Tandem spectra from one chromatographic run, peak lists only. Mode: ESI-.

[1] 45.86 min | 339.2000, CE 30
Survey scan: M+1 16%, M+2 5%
strong (>30%): 339.1998
medium (5-30%): 183.0107
weak (<5%): 64.0831 98.8957 117.9052 146.9372 176.9572

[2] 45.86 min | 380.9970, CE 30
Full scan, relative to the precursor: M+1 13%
strong (>30%): 66.8524 79.9296 91.5729 91.5785 96.7922 136.5079 180.9875 314.7216

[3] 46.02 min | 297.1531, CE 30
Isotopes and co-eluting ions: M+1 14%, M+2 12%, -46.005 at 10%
strong (>30%): 297.1532
medium (5-30%): 82.8932 94.9935 144.9906 183.0115 225.1061 268.1655

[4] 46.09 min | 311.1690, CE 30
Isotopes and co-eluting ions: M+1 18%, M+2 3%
strong (>30%): 311.1689
medium (5-30%): 183.0112
weak (<5%): 53.5816 55.7375 56.0673 63.4976 69.8699 91.5711 91.5762 92.3380 94.6974 130.6730 134.3040 147.6195 229.5650 305.4284

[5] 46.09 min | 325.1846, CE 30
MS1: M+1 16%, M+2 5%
strong (>30%): 325.1842
medium (5-30%): 183.0108 279.8571
weak (<5%): 105.0840 107.1395 113.0077 192.9662 195.1658 195.1825 243.8536 278.1253

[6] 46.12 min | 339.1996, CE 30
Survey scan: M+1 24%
strong (>30%): 339.1996
medium (5-30%): 183.0111
weak (<5%): 61.8850 145.9409 294.9026

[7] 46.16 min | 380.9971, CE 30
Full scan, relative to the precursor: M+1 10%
strong (>30%): 93.0279 115.8748 152.0243 230.9855 235.2623 268.1149 345.1665

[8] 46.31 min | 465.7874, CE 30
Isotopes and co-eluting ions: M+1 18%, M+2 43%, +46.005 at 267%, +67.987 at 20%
strong (>30%): 76.9667 96.1079 98.1187 147.1828 271.0882

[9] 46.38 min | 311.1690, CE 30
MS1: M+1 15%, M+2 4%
strong (>30%): 311.1687
medium (5-30%): 91.5754 183.0109
weak (<5%): 59.1163 66.5967 79.2888 108.7906 119.2374 249.2059

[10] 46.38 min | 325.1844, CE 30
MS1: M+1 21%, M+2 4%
strong (>30%): 325.1844
medium (5-30%): 183.0114 279.8563
weak (<5%): 79.9570 80.1155 159.0582 257.1931 295.1978 311.2648

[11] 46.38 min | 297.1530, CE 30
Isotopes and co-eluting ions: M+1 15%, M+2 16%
strong (>30%): 297.1526
medium (5-30%): 94.9935 110.9968 144.9906 183.0119
weak (<5%): 73.8941 103.0986 278.9848

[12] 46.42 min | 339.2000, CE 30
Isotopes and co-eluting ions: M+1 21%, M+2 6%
strong (>30%): 339.1998
weak (<5%): 97.0775 110.9245 183.0112 283.7966

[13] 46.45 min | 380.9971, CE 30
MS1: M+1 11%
strong (>30%): 67.0634 104.9160 224.0121 357.8061

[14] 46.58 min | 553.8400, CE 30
strong (>30%): 91.5733 152.0083
medium (5-30%): 65.6839 81.5258 92.6315 121.2048 123.2216 129.0711 132.5424 168.7338

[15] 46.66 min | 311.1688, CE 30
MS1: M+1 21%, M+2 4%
strong (>30%): 311.1687
medium (5-30%): 183.0109
weak (<5%): 121.0818 161.0033 189.0395

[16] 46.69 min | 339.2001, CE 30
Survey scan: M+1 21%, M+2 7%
strong (>30%): 339.1999
medium (5-30%): 183.0112
weak (<5%): 79.8859 128.8481 143.1360 146.9374 250.8365

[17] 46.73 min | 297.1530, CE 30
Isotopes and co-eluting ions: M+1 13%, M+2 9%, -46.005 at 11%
strong (>30%): 297.1529
medium (5-30%): 94.9934 144.9908 183.0114 183.1376
weak (<5%): 131.0191 181.9165 220.2054

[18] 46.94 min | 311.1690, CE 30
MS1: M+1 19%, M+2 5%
strong (>30%): 311.1687
medium (5-30%): 91.5745 183.0111
weak (<5%): 50.4597 50.5819 59.4153 72.4459 86.0671 99.7418 101.5248 112.3383

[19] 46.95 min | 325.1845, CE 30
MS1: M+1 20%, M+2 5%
strong (>30%): 325.1843
medium (5-30%): 183.0114 279.8563
weak (<5%): 85.9922 91.0658 159.8342 260.9264 318.3634

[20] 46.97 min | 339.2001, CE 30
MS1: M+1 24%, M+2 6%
strong (>30%): 339.2000
medium (5-30%): 183.0113
weak (<5%): 96.9588 102.9472

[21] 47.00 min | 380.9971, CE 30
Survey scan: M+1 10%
strong (>30%): 131.0540 185.0176 249.2922

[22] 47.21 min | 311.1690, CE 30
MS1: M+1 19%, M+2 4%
strong (>30%): 311.1689
weak (<5%): 72.9672 98.9031 129.9183 183.0104 266.2279

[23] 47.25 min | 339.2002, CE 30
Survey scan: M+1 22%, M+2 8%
strong (>30%): 339.2001
medium (5-30%): 183.0112
weak (<5%): 59.0040 59.8999 65.0655 96.0239 96.8842 226.1295

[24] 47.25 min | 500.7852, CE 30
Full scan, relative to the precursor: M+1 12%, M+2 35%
strong (>30%): 91.5749 146.9373
medium (5-30%): 54.2351 63.6061 74.1126 77.1272 80.1719 80.4889 218.8674 234.3370 241.3602 276.8050

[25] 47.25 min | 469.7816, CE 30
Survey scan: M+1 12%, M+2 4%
strong (>30%): 60.0164 103.9191 104.0728 181.0578 219.2099 242.8897 261.8680 283.8021 446.9881

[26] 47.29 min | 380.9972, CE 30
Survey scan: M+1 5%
strong (>30%): 54.9240 65.9684 110.0291 371.0111

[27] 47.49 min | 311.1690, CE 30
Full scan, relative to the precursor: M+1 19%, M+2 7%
strong (>30%): 311.1686
medium (5-30%): 183.0114
weak (<5%): 69.0917 234.0410

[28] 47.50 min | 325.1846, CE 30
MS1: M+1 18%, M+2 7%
strong (>30%): 325.1843
medium (5-30%): 183.0104 279.8570
weak (<5%): 66.9571 80.0741 84.8976

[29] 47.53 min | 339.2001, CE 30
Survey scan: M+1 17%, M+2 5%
strong (>30%): 339.1999
medium (5-30%): 183.0109
weak (<5%): 95.0399 146.9373 202.9529 206.1292 303.9354

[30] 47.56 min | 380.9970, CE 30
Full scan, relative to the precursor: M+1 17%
strong (>30%): 50.9591 60.9683 112.0598 180.9876 230.9866 326.3242 351.0504 352.0631

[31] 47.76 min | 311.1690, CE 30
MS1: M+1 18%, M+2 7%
strong (>30%): 311.1687
medium (5-30%): 183.0107
weak (<5%): 52.0411 70.9684 149.0225 168.1082 184.0187

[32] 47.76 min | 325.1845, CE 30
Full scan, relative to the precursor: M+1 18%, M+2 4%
strong (>30%): 325.1841
medium (5-30%): 183.0114 279.8569
weak (<5%): 65.9947 106.8456 110.0035 114.8936 232.2046

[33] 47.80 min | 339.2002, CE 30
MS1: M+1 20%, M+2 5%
strong (>30%): 339.1997
medium (5-30%): 183.0106
weak (<5%): 52.0046 94.9512 97.1220 104.0345 126.1484 315.0857

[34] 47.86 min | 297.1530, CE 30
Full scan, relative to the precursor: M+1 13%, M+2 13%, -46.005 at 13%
strong (>30%): 297.1528
medium (5-30%): 94.9934 97.0270 144.9907 183.0109
weak (<5%): 53.9706

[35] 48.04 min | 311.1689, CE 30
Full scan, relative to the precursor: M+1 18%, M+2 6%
strong (>30%): 311.1685
medium (5-30%): 183.0113
weak (<5%): 59.9855 104.9010 154.8829

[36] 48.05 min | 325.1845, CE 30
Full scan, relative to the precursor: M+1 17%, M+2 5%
strong (>30%): 325.1842
medium (5-30%): 183.0112 279.8573
weak (<5%): 77.0919 101.9731 130.1340 253.3117 261.8906

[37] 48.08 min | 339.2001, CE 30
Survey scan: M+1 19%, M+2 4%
strong (>30%): 339.1999
medium (5-30%): 91.5738 183.0114
weak (<5%): 65.1347 66.8489 70.0320 73.2313 75.3429 84.7369 91.5787 139.7953

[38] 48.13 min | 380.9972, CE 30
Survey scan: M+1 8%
strong (>30%): 107.0808 153.8163 180.9883

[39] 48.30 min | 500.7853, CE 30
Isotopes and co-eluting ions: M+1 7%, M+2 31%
strong (>30%): 91.5748
medium (5-30%): 53.1544 57.8244 77.5602 92.7095 123.0442 188.6583

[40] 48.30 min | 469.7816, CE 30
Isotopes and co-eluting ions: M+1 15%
strong (>30%): 91.9708 114.0442 118.8545 163.8436 200.1709 384.4149 446.0817

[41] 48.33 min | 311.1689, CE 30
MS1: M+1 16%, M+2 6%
strong (>30%): 311.1686
medium (5-30%): 183.0106
weak (<5%): 82.8693 169.9298 260.7594

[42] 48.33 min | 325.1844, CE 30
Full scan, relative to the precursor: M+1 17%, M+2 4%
strong (>30%): 325.1844
medium (5-30%): 183.0112 279.8569
weak (<5%): 58.0364 77.9647 110.8615 177.1980 234.9577 244.7665 283.8815

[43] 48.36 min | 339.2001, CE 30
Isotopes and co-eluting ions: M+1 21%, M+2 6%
strong (>30%): 339.1999
medium (5-30%): 91.5729
weak (<5%): 51.6808 61.7615 183.0100 242.5590 320.9294

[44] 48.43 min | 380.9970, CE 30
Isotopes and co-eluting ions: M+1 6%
strong (>30%): 180.9886 208.1342 208.2471

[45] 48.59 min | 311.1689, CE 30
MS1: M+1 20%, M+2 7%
strong (>30%): 311.1689
medium (5-30%): 183.0101
weak (<5%): 54.9145 58.9052 67.0488 156.9467 271.9739 299.2407

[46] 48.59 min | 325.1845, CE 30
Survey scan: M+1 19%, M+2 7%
strong (>30%): 325.1843
medium (5-30%): 183.0110 279.8569
weak (<5%): 145.9129 157.0234 207.9946

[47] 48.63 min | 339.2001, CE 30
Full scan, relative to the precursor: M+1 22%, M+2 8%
strong (>30%): 339.2000
medium (5-30%): 91.5771 183.0112
weak (<5%): 54.3291 54.3340 55.2586 67.8278 91.5721 101.2880 112.2977 237.6601

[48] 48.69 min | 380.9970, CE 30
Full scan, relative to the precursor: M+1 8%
strong (>30%): 56.0812 66.0963 70.0430 140.0574 230.9855

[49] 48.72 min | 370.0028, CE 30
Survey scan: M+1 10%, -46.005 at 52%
strong (>30%): 181.8964 183.9124 342.0074
medium (5-30%): 149.8195 150.9143 166.9095 192.9267 298.2071 326.8771 363.7801

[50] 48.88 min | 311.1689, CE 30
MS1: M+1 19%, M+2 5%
strong (>30%): 311.1688
medium (5-30%): 183.0112
weak (<5%): 93.0380 189.0691

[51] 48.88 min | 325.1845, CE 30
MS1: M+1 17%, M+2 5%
strong (>30%): 325.1845
medium (5-30%): 183.0110 279.8554
weak (<5%): 94.1122

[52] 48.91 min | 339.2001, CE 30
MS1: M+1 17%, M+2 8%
strong (>30%): 339.2000
medium (5-30%): 183.0110
weak (<5%): 63.9052 64.0399 67.9842 294.2791 303.7214

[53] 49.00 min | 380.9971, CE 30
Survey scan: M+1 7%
strong (>30%): 56.9085 126.0345 230.9847 263.8625 276.0045 369.1521

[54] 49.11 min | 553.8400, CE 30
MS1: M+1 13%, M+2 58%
strong (>30%): 51.0488 78.8975 162.9324 191.0865 223.0013 315.6923 323.2100 325.6664 512.8036

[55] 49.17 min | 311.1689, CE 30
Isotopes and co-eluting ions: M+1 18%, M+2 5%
strong (>30%): 311.1687
medium (5-30%): 183.0107
weak (<5%): 129.9479

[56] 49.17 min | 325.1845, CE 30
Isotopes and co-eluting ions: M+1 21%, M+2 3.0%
strong (>30%): 325.1843
medium (5-30%): 183.0120
weak (<5%): 72.0250 100.1064 230.2278 279.8580

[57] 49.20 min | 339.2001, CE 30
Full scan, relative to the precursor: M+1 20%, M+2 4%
strong (>30%): 339.2000
medium (5-30%): 183.0112
weak (<5%): 69.0411 82.0477 245.7727 258.1636

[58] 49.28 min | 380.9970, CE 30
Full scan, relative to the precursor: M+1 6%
strong (>30%): 55.0753 71.0435 101.8566 123.0876 145.0678 169.1947 291.2867 292.9963 349.9948

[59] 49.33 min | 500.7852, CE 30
strong (>30%): 66.2635 74.6456 88.6208 91.5773 121.3684 178.3215 259.0867 288.2391

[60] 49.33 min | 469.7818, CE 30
strong (>30%): 91.5731 100.2070 227.7310 307.8150 325.4106
medium (5-30%): 54.5262 75.5983 135.8508 169.3345

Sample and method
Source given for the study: Reticulitermes speratus
Acquired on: Q Exactive
Sample: organism: Reticulitermes speratus; tissue: Queen food; isolate: QF_MT552
Repository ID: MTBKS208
